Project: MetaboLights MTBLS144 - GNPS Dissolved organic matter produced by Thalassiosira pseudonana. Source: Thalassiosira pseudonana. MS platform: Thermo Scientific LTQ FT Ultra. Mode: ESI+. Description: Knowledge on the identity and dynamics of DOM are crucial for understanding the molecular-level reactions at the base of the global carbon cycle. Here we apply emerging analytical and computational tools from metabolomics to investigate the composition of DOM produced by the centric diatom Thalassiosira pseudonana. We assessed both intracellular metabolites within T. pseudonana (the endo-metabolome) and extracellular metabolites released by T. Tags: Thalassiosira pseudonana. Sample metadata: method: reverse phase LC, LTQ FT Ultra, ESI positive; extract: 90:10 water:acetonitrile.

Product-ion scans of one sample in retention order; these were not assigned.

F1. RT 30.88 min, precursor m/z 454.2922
mz	Rel. Int. %
411.1634	86
408.8721	24
387.3585	67
385.9839	25
385.3132	100
384.6569	60
337.3877	29
336.1949	76
327.0954	35
318.8409	40
317.3158	24
226.2081	29
210.1254	41
209.1537	57

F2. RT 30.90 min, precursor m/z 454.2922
mz	Rel. Int. %
418.3069	15
410.9810	100
408.9680	30
407.2561	15
386.7304	47
386.0372	19
385.1878	85
368.7720	38
337.1955	18
336.2543	45
316.8172	22
226.1935	28
211.1829	20
209.1433	29

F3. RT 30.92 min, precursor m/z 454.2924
mz	Rel. Int. %
425.8551	21
418.1784	21
413.2624	28
411.1075	49
386.8720	78
385.0466	100
381.2037	28
337.4041	26
336.3285	73
327.0524	51
318.9939	25
317.1556	20
221.0651	20
209.2172	50

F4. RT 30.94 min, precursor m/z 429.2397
mz	Rel. Int. %
387.2366	9
361.0651	25
359.8461	14
343.1678	12
318.1280	15
317.0441	100
316.1550	21
315.0990	13
303.0505	15
302.2162	71
301.0320	77
292.9285	10
188.9092	18
169.1295	10

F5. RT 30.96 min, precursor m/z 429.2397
mz	Rel. Int. %
372.1929	17
371.2139	28
361.9053	13
343.2286	27
318.1057	17
317.1582	100
316.0886	40
311.3518	13
302.9937	32
302.1171	71
301.0561	44
292.9822	13
169.1649	28
167.0960	22

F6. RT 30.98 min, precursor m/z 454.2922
mz	Rel. Int. %
417.2683	37
413.1033	27
412.2129	32
411.1460	100
395.2953	32
386.9723	72
386.0138	29
385.0960	98
369.2879	30
336.3049	92
327.1705	33
316.9431	48
210.2067	31
209.0777	29

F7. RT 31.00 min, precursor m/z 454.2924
mz	Rel. Int. %
425.1516	22
418.4775	16
411.1747	58
408.8258	18
395.0168	37
386.6601	40
386.0339	22
384.9991	100
337.2645	16
336.2468	82
329.2137	25
316.8927	27
280.9111	21
195.0019	16

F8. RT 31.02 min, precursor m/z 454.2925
mz	Rel. Int. %
411.2353	100
409.4520	21
396.3095	37
393.0941	27
386.9307	26
385.3422	100
384.6766	21
349.3186	19
342.8930	16
337.2175	41
336.0583	68
317.3325	23
316.8289	62
226.1593	25

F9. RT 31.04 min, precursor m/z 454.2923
mz	Rel. Int. %
412.0536	45
411.1128	87
395.2043	56
394.4375	44
386.8157	88
386.0671	51
384.9165	100
370.2193	41
337.4041	43
336.1892	71
318.3000	43
226.2731	70
210.0693	46
209.1333	70

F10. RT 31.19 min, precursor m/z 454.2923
mz	Rel. Int. %
411.1162	83
408.7462	41
395.1195	56
386.6747	70
385.9421	24
385.0015	100
369.0056	37
336.3563	54
326.9354	46
317.8600	23
316.9132	25
216.8031	25
210.0358	21
209.2294	53

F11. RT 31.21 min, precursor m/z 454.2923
mz	Rel. Int. %
418.1543	39
417.3452	34
412.1853	46
395.3011	62
386.4285	49
385.8024	32
385.0142	100
369.1635	46
367.1365	64
336.3045	88
327.0495	95
317.1408	50
226.1319	68
209.0877	52

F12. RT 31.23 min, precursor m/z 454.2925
mz	Rel. Int. %
417.3108	63
412.2007	89
411.0397	82
406.9050	36
392.0805	20
387.1277	70
386.1226	55
385.0965	100
381.8941	26
339.2815	30
336.4142	36
328.9806	21
318.8224	25
209.1097	58

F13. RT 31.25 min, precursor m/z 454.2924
mz	Rel. Int. %
414.0323	24
411.2409	100
408.8347	35
387.1099	32
385.2939	73
384.6866	25
368.2479	33
337.1914	32
336.2338	97
328.1223	36
326.6948	24
316.9902	83
226.1466	62
210.1467	49

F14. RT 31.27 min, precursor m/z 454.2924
mz	Rel. Int. %
412.2184	35
411.0417	57
409.1653	39
396.9055	26
386.8589	77
386.0276	48
385.1339	100
336.1088	67
328.9836	25
316.7045	34
227.1400	32
226.2648	46
210.2438	28
209.1329	45

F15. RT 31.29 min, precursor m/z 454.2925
mz	Rel. Int. %
423.1087	28
413.1590	44
387.1010	58
385.9071	36
385.0909	100
369.0438	36
336.1947	76
318.3945	24
316.9316	41
260.7310	25
228.1977	21
226.1253	43
210.0775	26
209.1249	69

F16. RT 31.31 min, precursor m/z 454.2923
mz	Rel. Int. %
417.3148	35
411.1784	91
395.2223	38
386.7780	100
385.8191	29
385.0641	75
369.0973	57
353.1126	29
339.2696	34
336.0378	59
316.9993	48
281.1563	33
210.1993	85
209.1802	67

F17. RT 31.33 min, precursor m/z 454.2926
mz	Rel. Int. %
417.4318	16
411.1803	76
408.6745	43
386.8336	79
385.1045	100
369.0189	20
339.0513	21
337.3687	14
336.2213	31
327.0364	26
316.9641	15
267.0043	17
226.2070	34
210.1166	22

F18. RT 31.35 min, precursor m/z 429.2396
mz	Rel. Int. %
371.2677	16
360.1099	19
359.2046	13
344.2115	17
342.9834	41
317.9668	17
317.0638	94
316.0650	49
315.1301	26
302.0677	98
301.0829	100
188.9083	17
171.0719	23
169.0100	17

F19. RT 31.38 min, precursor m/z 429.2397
mz	Rel. Int. %
360.9100	21
318.2349	23
317.1539	100
316.2314	28
315.0910	18
303.0540	18
301.9844	64
301.1318	66
292.8678	11
190.0786	12
189.0912	24
171.0119	13
169.1178	18
167.1937	12

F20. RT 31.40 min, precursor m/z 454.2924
mz	Rel. Int. %
420.8990	38
418.4201	41
417.3462	40
412.1605	26
411.1128	92
408.2205	39
386.8737	72
386.1176	20
385.1944	100
369.0110	31
336.2520	63
319.0499	33
317.0961	57
209.2319	58

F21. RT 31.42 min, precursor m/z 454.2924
mz	Rel. Int. %
416.9540	53
411.9814	40
411.1741	50
408.2402	48
397.1869	47
386.8671	43
385.9425	27
385.1309	100
336.2509	91
327.2703	30
326.2694	34
314.1642	32
226.0696	52
209.1359	28

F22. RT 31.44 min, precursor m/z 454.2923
mz	Rel. Int. %
412.0912	20
411.2485	76
397.2384	22
394.8262	20
386.8047	34
385.0334	100
367.1376	19
355.3863	17
339.3036	21
336.1125	34
319.2269	35
317.1334	52
226.2375	17
209.1953	28

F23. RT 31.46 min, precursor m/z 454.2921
mz	Rel. Int. %
417.4955	32
411.1577	59
395.2381	36
387.1942	20
385.9697	53
385.0256	100
369.0483	18
339.2998	20
336.2526	75
326.8937	44
318.9694	38
317.0187	35
226.2117	57
209.1904	24

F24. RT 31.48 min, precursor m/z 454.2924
mz	Rel. Int. %
422.2647	28
417.1208	26
411.0998	48
397.0847	46
387.0315	60
386.3899	21
385.0377	100
336.2726	44
327.0941	30
318.9712	28
317.0563	32
216.8748	22
210.0885	39
209.1866	42

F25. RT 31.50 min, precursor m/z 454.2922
mz	Rel. Int. %
417.2534	20
412.1415	33
411.1895	28
394.8941	29
386.6805	100
385.9158	24
385.4002	38
384.8703	58
369.0895	26
368.1532	21
337.3049	21
336.2010	83
227.2104	26
209.1821	24

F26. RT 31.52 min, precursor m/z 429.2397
mz	Rel. Int. %
382.9115	27
360.9308	30
359.9686	11
318.2092	20
317.0203	100
316.1014	57
315.0823	25
303.1901	23
302.2048	81
301.1021	77
299.1043	11
292.7258	11
188.9017	20
169.1924	33

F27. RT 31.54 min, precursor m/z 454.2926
mz	Rel. Int. %
417.2592	44
411.1532	42
408.4049	23
395.2477	27
387.2678	21
385.8510	32
385.1190	100
368.9347	53
336.0477	86
326.8501	22
317.0673	38
248.9299	20
226.1858	47
209.2435	28

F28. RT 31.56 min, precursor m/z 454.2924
mz	Rel. Int. %
425.0868	18
417.0679	20
411.3022	36
387.3605	30
386.7813	34
386.0654	19
384.9071	100
369.9968	22
337.2660	20
326.9223	51
318.7254	24
317.9471	18
226.2689	34
208.9558	24

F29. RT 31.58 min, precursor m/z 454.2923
mz	Rel. Int. %
418.7779	16
411.1010	24
395.2710	24
386.7200	45
385.8532	22
385.0016	100
337.1204	18
336.3862	18
327.0240	53
319.2307	17
317.1043	23
228.1496	28
210.1614	31
209.1238	26

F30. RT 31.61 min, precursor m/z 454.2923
mz	Rel. Int. %
419.3320	25
411.2847	30
395.8534	10
387.1581	53
385.8822	35
385.0464	100
369.3553	17
368.7587	25
336.2143	21
328.1214	16
327.0757	25
318.8058	17
226.1693	36
209.1874	55

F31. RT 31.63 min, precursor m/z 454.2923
mz	Rel. Int. %
412.0853	18
411.1904	60
408.8817	28
387.0461	32
385.1773	100
369.8411	19
368.9250	23
343.1247	15
336.2470	28
327.0581	19
316.8520	29
228.1715	28
226.0409	28
210.1072	25

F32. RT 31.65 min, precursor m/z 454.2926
mz	Rel. Int. %
412.0168	32
411.1333	34
409.4515	17
408.8034	19
395.1898	26
386.8195	55
386.0106	55
384.9675	100
337.2159	23
336.1431	33
327.2173	23
316.9485	33
226.0951	40
210.1971	24

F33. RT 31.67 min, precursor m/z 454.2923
mz	Rel. Int. %
412.4439	14
411.2269	25
407.0913	15
386.9845	44
385.7916	20
384.9710	100
369.3677	20
368.3446	16
336.2081	33
329.1880	17
327.0453	34
318.3277	17
226.2496	19
209.0387	35

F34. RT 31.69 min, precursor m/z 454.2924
mz	Rel. Int. %
412.0954	19
411.1266	57
385.8571	67
385.0008	100
368.2431	18
343.3060	18
336.2663	74
329.1217	32
318.9046	26
317.2076	28
277.0374	18
226.2744	48
210.1665	30
209.2563	20

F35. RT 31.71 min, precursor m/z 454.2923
mz	Rel. Int. %
412.0617	40
411.1544	72
397.1313	13
395.3043	20
386.9353	69
385.9189	57
384.9748	100
372.2372	16
336.0000	45
326.6817	16
318.7948	39
316.9503	35
226.2457	44
209.2332	23

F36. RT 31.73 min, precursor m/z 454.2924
mz	Rel. Int. %
413.2698	23
412.0749	45
411.1876	50
407.1754	22
395.1103	31
387.2031	23
386.4220	58
385.7585	39
384.9907	100
336.3827	45
317.9716	24
317.2654	27
210.1791	47
209.1159	32

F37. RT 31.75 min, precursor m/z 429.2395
mz	Rel. Int. %
371.1442	26
361.0620	27
341.0587	15
318.1576	11
317.1096	73
316.1070	52
315.1263	12
303.0687	15
302.0860	81
301.0319	100
288.1351	12
189.0543	19
172.1649	15
167.1902	16

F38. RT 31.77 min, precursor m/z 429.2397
mz	Rel. Int. %
371.2151	23
369.2575	15
341.0474	30
318.2452	19
316.9770	100
316.0935	53
303.1821	18
302.1742	64
301.1186	89
293.0257	17
189.0897	25
170.8860	15
169.1895	17
167.2177	15

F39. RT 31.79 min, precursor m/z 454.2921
mz	Rel. Int. %
417.2847	19
410.9864	25
387.0267	100
385.8764	23
385.0236	73
369.1678	10
343.3186	15
338.9684	11
336.3577	62
317.9135	13
316.6629	19
281.0904	29
226.2731	27
209.0931	26

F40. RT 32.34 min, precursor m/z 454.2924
mz	Rel. Int. %
418.2532	20
411.2006	28
408.8524	20
387.0408	34
386.2262	26
385.0977	100
367.0204	17
336.3101	15
328.0403	17
327.1344	41
317.3113	19
226.1083	39
210.1975	20
209.2033	28

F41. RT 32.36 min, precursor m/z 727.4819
mz	Rel. Int. %
704.2871	28
693.8218	27
681.2179	97
680.5129	77
659.6155	48
658.6447	100
642.6501	67
641.3165	75
600.6685	28
591.0939	30
590.5056	45
589.8220	29
522.7328	45
432.0528	39

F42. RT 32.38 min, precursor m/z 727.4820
mz	Rel. Int. %
660.0916	40
659.2775	49
658.7411	65
658.1849	53
657.4856	29
656.3876	34
642.3265	82
641.4329	100
591.1195	65
590.3330	22
559.3770	25
453.8686	28
405.1794	27
337.2381	28

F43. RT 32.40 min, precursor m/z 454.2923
mz	Rel. Int. %
417.1044	36
411.1196	72
408.9841	43
387.0457	66
386.4476	79
384.9635	100
369.2465	25
337.2969	43
336.2666	56
329.0978	26
327.0235	32
317.0645	66
226.1326	66
209.2308	49

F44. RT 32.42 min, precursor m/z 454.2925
mz	Rel. Int. %
411.2445	37
408.8433	18
387.1343	67
386.0569	26
385.0862	100
363.7598	20
336.1053	37
334.9628	16
327.2065	20
319.0239	21
317.0599	17
295.2382	18
225.9287	36
209.2277	20

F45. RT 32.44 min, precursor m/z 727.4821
mz	Rel. Int. %
680.0312	27
675.9479	48
659.3671	100
658.6097	46
655.2805	32
642.4125	100
641.3026	41
610.1858	30
608.8209	26
590.7023	83
539.2538	50
522.9558	89
414.3524	24
337.2895	24

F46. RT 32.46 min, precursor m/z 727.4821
mz	Rel. Int. %
686.4989	14
684.4968	13
680.4970	38
659.6896	36
658.5645	61
657.4512	14
642.3547	100
641.5205	19
615.3495	13
590.6085	60
581.4265	14
506.8357	12
501.6985	16
373.0406	14

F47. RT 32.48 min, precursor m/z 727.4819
mz	Rel. Int. %
680.9879	37
680.3586	88
659.8752	89
658.6906	51
657.8976	47
641.3367	100
633.2139	32
602.2778	35
598.7504	31
590.8427	79
544.1269	35
520.0712	32
432.0141	35
350.0018	58

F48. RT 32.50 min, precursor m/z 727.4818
mz	Rel. Int. %
681.6696	41
680.9739	94
680.3849	83
659.5229	83
658.8807	100
657.9968	52
643.4918	44
642.3282	81
641.2980	48
591.6835	61
590.5403	73
589.8408	81
463.2306	74
336.9873	92

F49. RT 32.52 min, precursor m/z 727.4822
mz	Rel. Int. %
681.2187	48
680.5226	31
679.5341	16
668.7821	19
658.7643	72
657.9808	34
642.2974	72
641.1931	100
581.2275	23
467.2502	17
454.5086	30
432.1288	24
430.6891	30
323.1660	20

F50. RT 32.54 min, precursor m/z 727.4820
mz	Rel. Int. %
668.6861	23
662.6765	23
659.5057	37
658.6437	100
658.0112	29
643.3368	22
642.1923	88
641.1775	24
600.6115	20
590.8859	20
589.8234	26
575.0485	21
490.0842	26
431.4549	27

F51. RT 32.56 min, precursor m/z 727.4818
mz	Rel. Int. %
695.3846	21
683.4958	20
680.7104	58
659.5428	59
658.6019	100
643.1735	22
642.2967	58
641.2380	79
590.6776	53
522.5288	35
479.2085	27
463.1628	25
429.3099	23
403.1741	26

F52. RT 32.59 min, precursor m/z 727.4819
mz	Rel. Int. %
680.3973	43
659.5337	32
658.7927	100
649.5742	34
642.2109	88
641.2775	72
600.5314	31
590.8066	84
541.2939	31
523.9443	47
521.8698	33
483.8807	31
432.9867	53
337.1051	32

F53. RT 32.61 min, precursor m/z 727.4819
mz	Rel. Int. %
680.6652	81
668.3036	24
667.4034	24
659.7343	29
659.1370	37
658.6353	77
657.9430	46
642.1987	95
641.1871	100
600.7330	25
598.4396	44
590.4254	29
589.7098	35
463.3222	26

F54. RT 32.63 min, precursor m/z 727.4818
mz	Rel. Int. %
681.9178	36
681.1902	38
680.3170	30
659.3273	43
658.6768	87
656.4946	25
642.3618	37
641.1500	100
591.8510	23
590.5575	93
524.0993	27
449.2851	22
433.2323	23
432.1569	34

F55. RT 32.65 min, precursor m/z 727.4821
mz	Rel. Int. %
659.5078	63
658.5863	82
657.9205	98
642.4911	100
640.0952	33
628.4620	27
601.6273	40
591.8079	31
590.6665	72
463.2755	33
454.8023	38
450.5298	25
337.2410	28
331.3238	30

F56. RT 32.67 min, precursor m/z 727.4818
mz	Rel. Int. %
682.7246	22
680.9156	40
659.0858	95
658.4642	39
655.3488	21
642.4106	100
641.3779	77
601.9838	20
600.8271	41
596.5173	26
591.8205	28
590.3299	78
544.9759	23
522.6896	19

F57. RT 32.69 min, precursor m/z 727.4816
mz	Rel. Int. %
681.1933	27
680.3626	40
658.5667	30
657.7276	23
655.4939	20
642.3996	85
641.4000	64
606.7290	21
599.6931	28
591.8536	24
590.8005	100
467.6591	24
337.0353	23
271.2001	23

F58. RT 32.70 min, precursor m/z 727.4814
mz	Rel. Int. %
705.0644	28
681.8693	53
680.9491	59
680.4283	46
658.6227	100
642.3594	50
641.0948	75
615.7253	29
608.7482	26
600.7779	63
600.2053	33
591.7712	48
522.6024	30
431.8095	48

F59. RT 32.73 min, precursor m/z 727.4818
mz	Rel. Int. %
694.8786	32
682.8669	48
659.2668	24
658.5765	100
643.4188	22
642.9044	24
642.2137	64
636.7266	28
625.6641	27
600.2794	33
590.7949	85
542.3542	21
522.6531	49
327.2941	30

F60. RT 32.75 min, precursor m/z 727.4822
mz	Rel. Int. %
699.5724	33
691.7335	46
682.7769	31
681.3856	31
680.6649	59
680.0683	63
659.7544	38
659.0940	45
644.0243	38
642.3606	57
641.3100	100
559.8802	37
448.9537	34
432.1028	31

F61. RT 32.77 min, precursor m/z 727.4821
mz	Rel. Int. %
684.3504	25
680.5363	89
659.5036	59
658.7174	77
650.8681	32
646.2415	25
643.4622	41
642.3591	100
641.4171	45
600.5283	41
591.7889	28
590.3868	92
455.7854	44
385.1108	44

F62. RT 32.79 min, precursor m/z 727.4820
mz	Rel. Int. %
680.9194	20
680.2385	33
659.7930	16
658.8417	100
657.9283	42
655.9932	41
652.4052	15
642.4662	34
641.3446	81
639.0321	21
601.0897	15
590.6520	70
337.0940	17
335.0416	32

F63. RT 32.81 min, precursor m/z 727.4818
mz	Rel. Int. %
675.8345	44
659.3204	43
658.6019	26
657.6105	24
642.4814	100
641.2570	100
616.3306	22
600.1221	19
591.5636	28
590.7330	63
572.7495	18
455.7624	54
364.2596	20
337.1707	38

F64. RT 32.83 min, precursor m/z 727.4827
mz	Rel. Int. %
683.4313	44
681.2849	42
680.7050	33
659.1006	76
658.4592	51
642.4479	96
641.3409	72
613.4230	27
612.6060	24
590.6630	100
432.2780	49
426.5088	28
337.0926	51
271.2679	30

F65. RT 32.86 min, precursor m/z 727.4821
mz	Rel. Int. %
682.3787	29
681.7415	25
675.2134	31
669.2498	46
659.3384	22
658.7478	36
657.6819	62
656.2142	37
642.2603	83
641.2327	100
629.2729	23
599.9700	22
590.8218	75
473.4084	23

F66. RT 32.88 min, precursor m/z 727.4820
mz	Rel. Int. %
682.4697	54
680.4524	25
677.1957	53
659.7433	48
658.7599	35
657.5172	37
642.3902	100
641.2404	84
600.5886	20
591.1008	20
532.6913	23
499.1434	22
432.1606	41
420.9781	24

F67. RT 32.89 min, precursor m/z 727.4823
mz	Rel. Int. %
682.5497	12
681.2117	21
680.6747	37
675.5762	23
659.2555	10
658.4510	56
643.4542	17
642.3204	100
641.2357	72
611.4816	17
601.5234	14
590.8703	24
590.2707	23
505.0066	15

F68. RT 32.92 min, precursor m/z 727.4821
mz	Rel. Int. %
681.6071	24
681.0134	15
680.4186	19
679.8207	14
659.5474	43
658.7699	49
643.3755	28
642.2774	89
641.3705	100
640.7465	26
601.3880	24
596.8452	16
590.6169	71
426.2660	21

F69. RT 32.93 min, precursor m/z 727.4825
mz	Rel. Int. %
681.0235	36
660.4643	26
659.7731	31
658.4557	100
642.3571	53
641.3558	52
600.6968	22
600.1823	23
590.5746	36
589.7117	19
522.6953	28
473.4903	20
431.4106	33
429.2950	19

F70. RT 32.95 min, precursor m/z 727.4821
mz	Rel. Int. %
682.5552	32
660.1384	33
659.2552	31
658.4979	50
643.0900	70
642.4333	44
641.3259	96
601.0533	40
590.6426	100
541.2458	37
522.8807	47
454.6758	53
395.7930	30
337.2839	36

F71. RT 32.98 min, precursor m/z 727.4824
mz	Rel. Int. %
681.4418	49
680.6528	66
658.6732	68
642.2690	81
641.4722	52
640.9062	100
591.8031	50
590.6570	71
557.8133	35
523.8945	39
521.4641	29
431.8351	29
375.1936	31
337.0480	36

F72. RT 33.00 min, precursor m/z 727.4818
mz	Rel. Int. %
680.6833	32
680.0227	19
658.3590	31
643.2374	21
642.2363	88
641.2859	100
609.0072	26
600.8403	19
591.7440	36
590.8461	30
590.3189	41
522.8836	32
463.9378	20
427.3969	24

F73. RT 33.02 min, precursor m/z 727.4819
mz	Rel. Int. %
683.3273	25
680.5834	25
657.9684	26
643.4152	23
642.4999	100
641.3812	51
611.8372	17
600.4917	19
591.3054	22
590.6480	50
581.7049	35
463.0296	18
455.7222	21
407.8028	16

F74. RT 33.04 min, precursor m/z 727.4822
mz	Rel. Int. %
690.5182	25
680.6130	41
659.5286	29
658.6531	100
657.6948	25
642.3978	36
641.1562	96
610.5022	27
590.6509	25
589.8187	40
552.6184	20
517.2937	43
455.0560	25
432.0046	30

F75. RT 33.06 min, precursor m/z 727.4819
mz	Rel. Int. %
661.8700	22
659.3631	50
658.5312	89
643.1517	25
642.2314	31
641.3552	100
640.4902	59
611.3135	16
594.9873	21
590.8737	81
559.2968	19
487.4590	67
431.0155	24
418.3015	16

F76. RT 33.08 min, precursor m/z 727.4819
mz	Rel. Int. %
680.2198	33
659.5939	37
658.8148	52
642.3661	76
641.1998	100
637.3297	16
605.0775	21
590.6367	54
590.1115	21
522.7701	34
463.3655	19
360.8696	24
337.3869	23
243.1565	17

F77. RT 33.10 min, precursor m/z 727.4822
mz	Rel. Int. %
695.7181	31
685.4175	32
683.5466	26
681.5246	43
658.8195	81
642.4525	35
641.9401	40
641.2615	100
610.7880	29
598.3748	30
590.8090	88
455.6908	47
432.1578	28
337.3102	43

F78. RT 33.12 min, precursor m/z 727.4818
mz	Rel. Int. %
658.7610	25
657.4686	33
656.3578	22
642.3279	55
641.3214	100
639.4969	24
601.4938	24
600.4235	21
591.8689	23
590.8864	56
589.8611	30
569.3649	38
432.2833	32
431.4654	40

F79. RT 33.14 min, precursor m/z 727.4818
mz	Rel. Int. %
680.4716	94
665.0941	23
658.6802	83
643.3533	43
642.2444	100
641.5089	45
640.1198	47
636.3154	21
590.6138	59
534.3504	21
454.4783	21
432.1904	24
431.0082	21
315.3271	24

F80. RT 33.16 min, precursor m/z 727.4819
mz	Rel. Int. %
681.7739	30
680.6578	44
659.8527	42
658.7036	94
643.3360	28
642.3815	95
641.3110	100
638.9912	32
590.8517	31
590.2387	53
589.6498	39
484.2975	28
462.3716	27
431.9948	28

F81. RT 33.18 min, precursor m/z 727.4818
mz	Rel. Int. %
681.7612	81
680.5740	100
679.7520	24
675.9578	30
659.6234	71
658.2208	30
657.5716	23
642.3897	97
641.3428	89
590.5568	54
523.8628	30
475.9020	22
432.0837	45
428.4282	22

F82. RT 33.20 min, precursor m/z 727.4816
mz	Rel. Int. %
704.4301	19
687.1608	26
681.1041	35
680.3706	34
658.6202	33
653.5428	19
643.1877	35
642.3040	55
641.3879	100
591.4337	33
590.0784	51
523.6287	27
522.8935	29
461.3328	20

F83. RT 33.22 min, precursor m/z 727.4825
mz	Rel. Int. %
683.5244	14
682.5225	17
681.4518	18
680.3820	19
660.3189	19
659.6008	15
658.8085	46
658.2674	14
643.1643	37
642.2507	100
641.3970	39
620.4693	16
590.4665	28
442.3914	17

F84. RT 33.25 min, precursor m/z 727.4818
mz	Rel. Int. %
680.6012	68
659.5660	42
658.5611	48
642.1747	100
641.1884	52
600.9266	30
591.8525	17
590.6546	59
590.0566	15
554.0466	15
523.7762	13
455.9804	16
428.3105	21
413.3231	14

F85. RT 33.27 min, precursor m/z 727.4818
mz	Rel. Int. %
681.5322	18
680.4373	49
669.0250	23
659.3929	18
658.5495	67
655.4348	19
642.3542	90
641.3429	100
591.8727	28
590.7819	77
590.2014	19
486.7132	16
455.9090	17
430.8009	20

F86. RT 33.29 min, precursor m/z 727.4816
mz	Rel. Int. %
684.4349	20
682.4019	21
680.7675	36
659.6559	46
642.3542	100
641.3624	23
601.3826	24
600.2679	18
590.7422	39
589.7083	20
575.0015	14
522.5873	18
431.9438	16
420.8695	13

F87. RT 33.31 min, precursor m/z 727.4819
mz	Rel. Int. %
681.5908	26
681.0152	56
680.1877	34
658.5764	100
643.3790	21
642.3546	78
641.4132	70
598.2375	22
591.4654	42
590.5516	69
558.9823	28
532.7587	28
454.7943	30
449.3155	53

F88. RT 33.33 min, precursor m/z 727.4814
mz	Rel. Int. %
682.4276	42
680.4889	45
658.9613	37
658.2232	29
643.2503	38
642.4354	89
641.2802	100
591.8488	26
590.7590	60
574.8552	20
556.5885	21
522.8412	74
501.6655	23
500.3416	46

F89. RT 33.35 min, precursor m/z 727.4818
mz	Rel. Int. %
695.0967	24
681.3569	53
658.6392	54
642.4232	31
641.8756	26
641.1251	100
591.8373	32
590.8253	59
583.9079	25
557.1605	26
522.5311	42
513.7296	32
487.1487	36
464.9323	27

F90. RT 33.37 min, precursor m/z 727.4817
mz	Rel. Int. %
680.4805	49
659.8130	39
659.2382	33
655.5233	35
642.2665	100
641.1920	71
627.2411	27
600.9449	26
591.6429	31
590.7773	31
590.0015	60
432.0221	26
427.4631	24
359.2859	39

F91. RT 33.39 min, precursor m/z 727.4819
mz	Rel. Int. %
683.6826	22
680.7682	36
669.1867	18
657.6588	45
656.4727	18
643.4060	26
642.3038	100
641.2106	43
591.9124	24
591.0068	24
590.2920	51
483.9898	17
426.7762	15
375.4071	15
